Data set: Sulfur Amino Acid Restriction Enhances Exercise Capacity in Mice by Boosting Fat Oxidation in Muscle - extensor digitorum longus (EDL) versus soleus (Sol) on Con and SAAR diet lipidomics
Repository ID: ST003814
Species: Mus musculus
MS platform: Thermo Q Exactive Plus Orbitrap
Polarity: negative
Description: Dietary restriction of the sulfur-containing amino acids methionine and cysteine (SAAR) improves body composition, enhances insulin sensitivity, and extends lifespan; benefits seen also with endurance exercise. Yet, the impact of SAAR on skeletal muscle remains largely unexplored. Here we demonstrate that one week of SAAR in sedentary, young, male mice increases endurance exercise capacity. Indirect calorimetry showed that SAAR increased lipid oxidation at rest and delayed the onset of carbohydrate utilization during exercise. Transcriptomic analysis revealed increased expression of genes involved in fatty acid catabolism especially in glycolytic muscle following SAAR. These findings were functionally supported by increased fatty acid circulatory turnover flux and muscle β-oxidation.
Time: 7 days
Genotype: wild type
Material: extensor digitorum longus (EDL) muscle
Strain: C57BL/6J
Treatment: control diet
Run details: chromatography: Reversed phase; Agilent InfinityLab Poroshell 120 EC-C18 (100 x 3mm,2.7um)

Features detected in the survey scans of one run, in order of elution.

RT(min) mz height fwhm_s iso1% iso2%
20.08 524.334 9.2e4 46 - -
20.08 334.159 8.9e4 47 - -
20.08 427.307 8.7e4 45 - -
20.10 329.197 1.2e5 102 - -
20.12 203.093 1.0e5 75 - -
20.12 817.632 9.4e4 43 - -
20.12 773.812 8.4e4 17 - -
20.12 256.156 8.4e4 71 - -
20.15 962.597 2.5e5 17 53 -
20.15 801.843 1.5e5 52 - -
20.17 788.832 1.1e5 43 - -
20.17 571.498 9.5e4 24 - -
20.17 879.507 9.5e4 11 - -
20.17 702.618 9.4e4 39 - -
20.19 224.985 9.8e4 107 - -
20.22 943.753 7.8e5 8 - -
20.22 970.771 2.0e5 10 - -
20.22 905.738 1.8e5 8 70 54
20.22 968.757 1.6e5 17 78 -
20.22 651.605 1.2e5 7 - -
20.22 967.798 1.1e5 10 77 -
20.22 994.771 8.6e4 6 - -
20.24 867.722 4.4e5 8 60 51
20.24 932.757 1.1e5 8 - -
20.24 849.865 8.6e4 32 - -
20.26 891.767 1.3e5 6 - -
20.29 605.625 3.3e5 25 44 -
20.29 787.828 1.9e5 42 - -
20.29 931.753 1.0e5 6 - -
20.29 382.171 8.5e4 14 - -
20.31 619.641 1.9e5 26 - -
20.31 239.985 9.6e4 113 - -
20.31 271.083 8.8e4 49 - -
20.31 383.317 8.7e4 28 - -
20.33 917.782 4.8e5 8 64 -
20.33 831.648 8.6e4 24 - -
20.33 407.193 8.4e4 8 - -
20.36 646.953 9.0e4 14 - -
20.36 226.109 9.0e4 36 - -
20.36 725.642 8.7e4 14 - -
20.38 359.208 8.6e4 8 - -
20.40 943.798 7.0e5 10 63 27
20.40 229.072 9.1e4 31 - -
20.40 802.847 8.9e4 40 - -
20.52 285.098 1.0e5 92 - -
20.52 962.596 8.4e4 26 - -
20.54 633.656 4.4e5 26 46 -
20.54 990.628 2.4e5 13 47 -
20.54 789.692 1.5e5 7 - -
20.56 972.788 3.9e5 13 75 25
20.56 877.896 9.4e4 17 - -
20.59 907.754 1.5e5 8 - -
20.59 283.111 8.5e4 39 - -
20.61 971.784 1.3e5 14 - -
20.63 758.947 1.1e5 18 - -
20.66 671.562 1.1e5 8 - -
20.66 283.416 8.7e4 24 - -
20.68 933.769 1.9e5 13 75 59
20.73 895.753 3.5e5 10 60 35
20.73 760.294 1.4e5 6 - -
20.84 948.788 5.7e5 14 80 -
20.84 648.675 1.1e5 15 - -
